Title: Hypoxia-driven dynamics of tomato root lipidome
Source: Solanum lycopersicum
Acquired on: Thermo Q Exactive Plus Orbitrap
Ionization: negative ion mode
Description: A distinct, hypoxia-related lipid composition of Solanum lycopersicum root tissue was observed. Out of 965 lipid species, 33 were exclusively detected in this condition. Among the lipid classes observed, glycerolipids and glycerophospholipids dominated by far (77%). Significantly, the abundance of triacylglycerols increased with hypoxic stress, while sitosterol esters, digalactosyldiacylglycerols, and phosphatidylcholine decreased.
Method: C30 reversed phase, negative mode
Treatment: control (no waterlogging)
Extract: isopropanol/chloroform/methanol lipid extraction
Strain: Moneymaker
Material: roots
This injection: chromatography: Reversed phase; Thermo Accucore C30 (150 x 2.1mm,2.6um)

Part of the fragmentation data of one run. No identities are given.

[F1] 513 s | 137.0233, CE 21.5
peak_mz;norm. int.
93.0332;100
137.0231;89
107.9252;8
94.0284;8

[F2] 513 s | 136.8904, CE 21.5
peak_mz;norm. int.
136.8905;100
93.0332;30
71.0046;14

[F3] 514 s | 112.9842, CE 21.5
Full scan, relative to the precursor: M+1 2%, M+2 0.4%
peak_mz;norm. int.
68.9942;100
112.9842;10

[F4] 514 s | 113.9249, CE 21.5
peak_mz;norm. int.
113.9249;100
68.9942;32
69.9976;31
97.9298;12
57.0331;1

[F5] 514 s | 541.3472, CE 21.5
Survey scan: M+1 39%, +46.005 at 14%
peak_mz;norm. int.
541.3468;100
163.0325;30
513.3516;13
158.9741;4
147.0553;3
501.0712;2
164.0346;2
333.1631;2
464.2272;2
185.1999;2
112.9839;2
55.9491;2

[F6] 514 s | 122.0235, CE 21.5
peak_mz;norm. int.
122.0235;100
94.0284;32
78.0804;6

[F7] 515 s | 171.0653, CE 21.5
peak_mz;norm. int.
127.0752;100
171.0656;48
127.1113;14
109.0641;11
99.0802;8
148.9901;8
79.9137;7

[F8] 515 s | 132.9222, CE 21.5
peak_mz;norm. int.
115.9194;100
132.9222;21
100.9322;9
116.9196;5

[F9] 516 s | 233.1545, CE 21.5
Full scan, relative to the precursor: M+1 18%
peak_mz;norm. int.
233.1541;100
68.9469;14
68.9426;7
159.0650;1
83.0489;1
188.9414;1

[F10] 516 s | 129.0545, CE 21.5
peak_mz;norm. int.
99.9241;100
85.0279;67
101.0230;53
84.9836;48
129.0542;27
88.0388;24
85.0327;22

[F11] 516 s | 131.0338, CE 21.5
peak_mz;norm. int.
113.9249;100
87.0437;32
99.9244;32
70.9151;25
131.0334;16
85.0645;14
70.9191;9
113.0229;6
98.9375;5

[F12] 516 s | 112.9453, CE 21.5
peak_mz;norm. int.
68.9942;100

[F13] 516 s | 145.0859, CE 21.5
peak_mz;norm. int.
115.9193;100
100.9322;76
116.9194;11
99.9243;9
101.9323;8
71.0047;5
116.9273;5
145.0860;4
101.0595;4
83.0487;2

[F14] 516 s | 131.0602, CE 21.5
peak_mz;norm. int.
131.0604;100
113.9250;56
87.0436;26
99.9242;18
85.0644;8
59.0122;5
123.1275;3
96.0787;3

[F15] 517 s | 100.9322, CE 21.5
peak_mz;norm. int.
100.9322;100
100.9246;30
99.9243;28
100.8998;1
100.9669;1

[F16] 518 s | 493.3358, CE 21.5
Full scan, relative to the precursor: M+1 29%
peak_mz;norm. int.
493.3357;100
54.8162;6
70.2484;4

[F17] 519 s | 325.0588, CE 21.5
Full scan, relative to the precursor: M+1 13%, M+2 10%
peak_mz;norm. int.
325.0586;100
162.0246;24
163.0326;14
307.2185;2

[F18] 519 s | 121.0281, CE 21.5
peak_mz;norm. int.
121.0282;100
94.0282;6
66.0583;2
56.0354;2

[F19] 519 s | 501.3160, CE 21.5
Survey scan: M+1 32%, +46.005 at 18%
peak_mz;norm. int.
501.3152;100
163.0325;67
245.0758;31
473.3228;15
483.3044;10
162.0245;8
147.0554;6
164.9354;3
119.1501;3
255.2310;3
231.1196;3
394.3882;3
473.2183;3
176.0917;2

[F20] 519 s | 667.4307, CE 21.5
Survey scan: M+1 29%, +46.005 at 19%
peak_mz;norm. int.
163.0325;100
70.9152;5

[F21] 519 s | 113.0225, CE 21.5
peak_mz;norm. int.
68.9942;100

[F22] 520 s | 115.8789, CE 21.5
peak_mz;norm. int.
99.9243;100

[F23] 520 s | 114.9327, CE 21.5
peak_mz;norm. int.
114.9327;100
99.9244;72
68.9943;14
97.9298;9
71.0490;2
71.0125;1

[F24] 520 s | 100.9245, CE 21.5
peak_mz;norm. int.
100.9321;100
99.9243;32
100.9246;31
100.9659;1
100.9019;1

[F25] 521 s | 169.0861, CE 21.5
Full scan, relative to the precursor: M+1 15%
peak_mz;norm. int.
125.0959;100
169.0859;45
125.0594;12
71.0486;10
138.8507;5
101.9903;4

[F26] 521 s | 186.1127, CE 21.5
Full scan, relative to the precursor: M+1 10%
peak_mz;norm. int.
186.1127;100
125.0959;63
158.8920;22
142.8969;13
174.9075;3
54.0459;3
116.9272;3
155.0006;3
142.0946;3
99.9241;3

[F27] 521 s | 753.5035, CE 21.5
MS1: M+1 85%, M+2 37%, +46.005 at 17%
peak_mz;norm. int.
163.0325;100
753.4952;8
279.2336;3

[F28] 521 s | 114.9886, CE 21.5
peak_mz;norm. int.
99.9243;100
68.9942;11
97.9299;10
71.0487;3

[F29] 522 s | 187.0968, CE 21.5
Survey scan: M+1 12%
peak_mz;norm. int.
187.0969;100
125.0959;46
159.8929;22
158.8921;14
143.8978;14
142.8971;10
126.0991;3
113.9245;3
115.9198;2
59.0123;2
169.0856;2
75.0070;2
120.8619;1
130.1432;1

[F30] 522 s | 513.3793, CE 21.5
peak_mz;norm. int.
513.3864;100
283.2645;73
229.1063;71
247.1186;64
111.0802;63
173.0813;31
271.2785;15
313.3211;14

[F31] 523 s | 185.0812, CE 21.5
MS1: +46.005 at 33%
peak_mz;norm. int.
156.8938;100
141.0909;75
140.8986;61
185.0811;55
125.0960;14
123.0806;11
139.8888;9
117.9277;6
56.9919;6
166.8434;5

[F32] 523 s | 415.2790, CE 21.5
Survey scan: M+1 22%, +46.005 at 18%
peak_mz;norm. int.
415.2789;100
163.0325;33
387.2842;18
147.0554;4
162.0244;3
353.2964;2
70.8960;2
159.0551;1

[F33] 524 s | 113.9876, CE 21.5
peak_mz;norm. int.
68.9942;100
69.9976;97
97.9299;38
113.9875;17
112.0332;3

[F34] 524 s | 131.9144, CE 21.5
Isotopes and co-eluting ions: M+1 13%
peak_mz;norm. int.
115.9194;100
100.9322;7
99.9243;6

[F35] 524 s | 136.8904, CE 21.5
peak_mz;norm. int.
136.8905;100
93.0331;25
84.0339;2

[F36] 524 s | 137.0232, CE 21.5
peak_mz;norm. int.
93.0331;100
137.0233;94

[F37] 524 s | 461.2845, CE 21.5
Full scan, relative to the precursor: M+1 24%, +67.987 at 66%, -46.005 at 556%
peak_mz;norm. int.
415.2791;100
233.9145;18
152.1004;18
381.8654;17
307.9300;17
271.8886;15

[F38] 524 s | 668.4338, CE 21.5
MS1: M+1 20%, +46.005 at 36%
peak_mz;norm. int.
163.0325;100
164.0362;20
70.3729;7
668.4437;5
70.3771;3

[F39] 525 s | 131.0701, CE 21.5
peak_mz;norm. int.
113.9249;100
99.9243;36
131.0700;31
87.0435;29
85.0647;11
113.0229;5
98.9375;5
59.0813;5
102.0538;4

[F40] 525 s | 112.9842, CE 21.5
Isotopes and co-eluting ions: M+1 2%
peak_mz;norm. int.
68.9942;100
112.9843;9

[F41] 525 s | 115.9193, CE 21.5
peak_mz;norm. int.
115.9194;100
99.9244;11
70.8955;2

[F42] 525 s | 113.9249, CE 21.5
peak_mz;norm. int.
113.9249;100
68.9943;38
69.9976;34
97.9299;13
58.0783;1

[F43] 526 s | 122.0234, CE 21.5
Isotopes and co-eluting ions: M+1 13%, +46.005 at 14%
peak_mz;norm. int.
122.0233;100
94.0282;30
71.0028;29
103.0616;6
51.0657;6

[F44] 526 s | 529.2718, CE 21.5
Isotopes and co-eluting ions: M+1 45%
peak_mz;norm. int.
112.9842;100
163.0323;15
68.9942;9
501.3493;5
193.8685;3
212.7807;3
427.0214;3
204.0809;3
153.8509;3
242.1518;3

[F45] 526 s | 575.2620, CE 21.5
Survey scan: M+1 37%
peak_mz;norm. int.
158.9743;100
115.9192;50
100.9322;20
544.6547;11
294.1494;10
108.8909;9

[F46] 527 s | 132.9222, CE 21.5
peak_mz;norm. int.
115.9193;100
132.9222;19
100.9321;9
116.9196;4

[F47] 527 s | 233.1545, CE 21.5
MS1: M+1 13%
peak_mz;norm. int.
233.1542;100
159.0656;1
83.0486;1
52.9710;1
202.2090;1

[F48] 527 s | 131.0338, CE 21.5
peak_mz;norm. int.
113.9248;100
99.9243;37
87.0436;36
71.0348;27
85.0645;17
131.0340;16
98.9378;8

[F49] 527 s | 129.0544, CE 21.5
peak_mz;norm. int.
99.9243;100
85.0281;64
129.0543;39
84.9834;25
107.0037;20
101.0229;19
89.9473;18

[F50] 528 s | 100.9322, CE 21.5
peak_mz;norm. int.
100.9322;100
100.9247;26
99.9244;26
100.8987;1
100.9624;1

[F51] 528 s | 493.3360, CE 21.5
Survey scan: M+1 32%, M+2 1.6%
peak_mz;norm. int.
493.3359;100
96.9588;1

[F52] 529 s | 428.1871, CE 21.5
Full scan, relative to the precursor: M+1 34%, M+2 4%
peak_mz;norm. int.
383.1896;100
99.9243;63
144.9223;51
115.9194;34
100.9322;17
116.9272;4
383.1385;4
383.2408;3
339.2005;2

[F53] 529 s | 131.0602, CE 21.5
peak_mz;norm. int.
131.0605;100
113.9249;76
99.9243;19
87.0436;16
85.0645;10
98.9378;7
62.8984;3

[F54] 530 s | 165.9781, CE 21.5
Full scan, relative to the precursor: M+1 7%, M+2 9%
peak_mz;norm. int.
165.9781;100
134.0055;1

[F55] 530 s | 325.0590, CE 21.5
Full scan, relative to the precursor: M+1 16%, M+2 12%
peak_mz;norm. int.
325.0588;100
162.0245;28
163.0325;15
307.2263;1
307.0051;1
165.9542;1
201.2361;1

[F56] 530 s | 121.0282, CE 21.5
peak_mz;norm. int.
121.0282;100
94.0283;6
57.9597;2

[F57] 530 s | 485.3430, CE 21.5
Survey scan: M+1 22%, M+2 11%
peak_mz;norm. int.
485.3427;100
53.9281;5
115.9190;2
158.9750;2
229.1079;1
259.9259;1
97.0271;1
126.8596;1

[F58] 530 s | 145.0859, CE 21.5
peak_mz;norm. int.
115.9194;100
100.9322;37
116.9194;11
99.9243;5
116.9273;4
101.9324;4
101.0593;2
83.0488;2
145.0859;2

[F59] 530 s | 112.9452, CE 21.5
peak_mz;norm. int.
68.9942;100

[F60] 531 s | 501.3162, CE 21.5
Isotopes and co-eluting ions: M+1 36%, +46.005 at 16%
peak_mz;norm. int.
501.3158;100
163.0325;72
69.0557;48
245.0750;27
69.0515;18
473.3190;15
483.3034;8
147.0554;6
162.0242;6
131.0596;5
337.0569;4
337.2163;4
245.0539;3
51.9604;3

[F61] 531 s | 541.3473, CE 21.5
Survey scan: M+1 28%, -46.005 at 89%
peak_mz;norm. int.
541.3465;100
163.0326;36
69.0975;26
69.0933;14
513.3501;13
200.8584;3
253.2180;2
147.0548;2
211.1338;2
222.7677;2
268.7895;2
75.8774;2
176.0053;2

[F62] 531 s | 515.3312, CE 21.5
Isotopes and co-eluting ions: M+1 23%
peak_mz;norm. int.
515.3307;100
163.0325;34
487.3366;17
246.9631;17
147.0558;4
302.0304;3
115.9194;3
162.0243;3
398.1682;2
147.8957;2
56.0273;2

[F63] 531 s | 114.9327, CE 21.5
peak_mz;norm. int.
114.9327;100
99.9243;74
68.9943;15
97.9301;8
71.0485;2

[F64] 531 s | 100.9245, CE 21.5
peak_mz;norm. int.
100.9321;100
99.9243;29
100.9246;23
100.8982;1
100.9629;1

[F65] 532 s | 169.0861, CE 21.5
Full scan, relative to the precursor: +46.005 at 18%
peak_mz;norm. int.
125.0959;100
169.0858;34
70.9162;16
71.0487;10
125.0597;8
67.0467;4
126.0989;4
70.9028;4
69.0328;4

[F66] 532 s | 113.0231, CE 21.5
peak_mz;norm. int.
68.9942;100

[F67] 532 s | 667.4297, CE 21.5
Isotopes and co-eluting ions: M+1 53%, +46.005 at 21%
peak_mz;norm. int.
163.0325;100
384.1883;5
667.4294;5
383.1902;3

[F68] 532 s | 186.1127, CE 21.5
peak_mz;norm. int.
186.1126;100
125.0958;59
158.8921;39
142.8973;23
82.0559;3
97.0643;3
148.0292;2
79.9218;2

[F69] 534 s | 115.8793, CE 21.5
peak_mz;norm. int.
99.9243;100
70.6421;10

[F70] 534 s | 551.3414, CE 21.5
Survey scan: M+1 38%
peak_mz;norm. int.
505.3354;100
112.9841;48
343.9015;14
98.1273;13
499.8180;13
59.0843;13
304.0889;12
83.8686;11
82.9422;11

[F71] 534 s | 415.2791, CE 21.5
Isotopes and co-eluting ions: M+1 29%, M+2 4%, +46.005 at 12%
peak_mz;norm. int.
415.2788;100
163.0325;30
387.2841;17
147.0551;4
162.0242;3
69.9953;2
353.2960;1

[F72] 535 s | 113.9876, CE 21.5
peak_mz;norm. int.
68.9942;100
69.9976;89
97.9298;38
113.9876;23
59.0486;3

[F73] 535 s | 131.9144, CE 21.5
peak_mz;norm. int.
115.9194;100
99.9244;6
100.9322;6

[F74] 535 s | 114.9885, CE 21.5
peak_mz;norm. int.
99.9243;100
68.9942;12
97.9300;11
71.0486;2

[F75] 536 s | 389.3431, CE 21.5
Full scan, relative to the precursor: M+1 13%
peak_mz;norm. int.
389.3431;100
70.5411;24
303.2692;14
159.6615;3
82.6852;3
94.1349;3
60.7728;3
96.1950;3
84.3065;3

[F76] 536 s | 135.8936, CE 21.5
peak_mz;norm. int.
135.8935;100
93.0333;8

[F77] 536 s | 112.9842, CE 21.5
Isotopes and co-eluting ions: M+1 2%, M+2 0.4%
peak_mz;norm. int.
68.9942;100
112.9842;11

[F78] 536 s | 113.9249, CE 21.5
peak_mz;norm. int.
113.9249;100
68.9942;30
69.9976;27
97.9299;12
57.0330;1

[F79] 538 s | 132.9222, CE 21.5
peak_mz;norm. int.
115.9194;100
132.9222;20
100.9323;9
116.9196;5
71.0702;2

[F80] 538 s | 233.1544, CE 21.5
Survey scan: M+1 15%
peak_mz;norm. int.
233.1543;100
83.0486;2
159.0656;1
188.9425;1
97.0646;1
60.9539;1
222.8809;1

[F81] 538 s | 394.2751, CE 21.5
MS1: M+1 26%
peak_mz;norm. int.
394.2750;100
71.0074;3
71.0034;2
234.1918;1
153.1763;1

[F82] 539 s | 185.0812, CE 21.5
peak_mz;norm. int.
156.8937;100
140.8988;56
141.0908;40
185.0813;27
125.0956;11
140.8667;6
123.0801;4
97.0644;3
174.8952;3

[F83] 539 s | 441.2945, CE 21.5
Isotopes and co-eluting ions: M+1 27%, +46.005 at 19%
peak_mz;norm. int.
441.2944;100
163.0325;29
413.3008;15
147.0549;4
162.0248;3
211.9566;2
283.9578;2
362.9012;2
394.2248;2
409.9417;2
409.4956;2
236.9208;2
99.9201;2
52.9443;2

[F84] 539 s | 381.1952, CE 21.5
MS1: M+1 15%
peak_mz;norm. int.
381.1953;100
339.0741;40
163.0323;21
217.0433;6
293.0877;4
114.9326;4
224.0429;4
150.0498;4
133.8772;3
51.0645;3

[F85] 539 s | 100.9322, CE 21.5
peak_mz;norm. int.
100.9321;100
99.9243;27
100.9247;21
100.9662;1
100.9017;1

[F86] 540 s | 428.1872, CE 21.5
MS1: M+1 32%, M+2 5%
peak_mz;norm. int.
383.1897;100
99.9244;64
144.9223;40
115.9194;35
100.9321;17
116.9275;3
384.1930;2
383.2419;2

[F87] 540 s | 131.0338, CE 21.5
peak_mz;norm. int.
113.9249;100
87.0438;30
71.0350;25
99.9245;25
85.0644;15
131.0340;12
98.9377;7
71.8980;5
77.9597;4

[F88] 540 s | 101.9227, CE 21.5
peak_mz;norm. int.
99.9244;100
101.9227;60

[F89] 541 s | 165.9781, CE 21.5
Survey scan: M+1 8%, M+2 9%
peak_mz;norm. int.
165.9781;100
134.0058;1
57.9745;1

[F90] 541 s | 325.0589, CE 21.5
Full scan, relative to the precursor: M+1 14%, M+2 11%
peak_mz;norm. int.
325.0587;100
162.0247;29
163.0325;15
161.0162;1

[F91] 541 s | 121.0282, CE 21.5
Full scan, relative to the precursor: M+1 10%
peak_mz;norm. int.
121.0282;100
69.8479;25
94.0285;6
97.2659;2
51.8529;2
58.5568;2
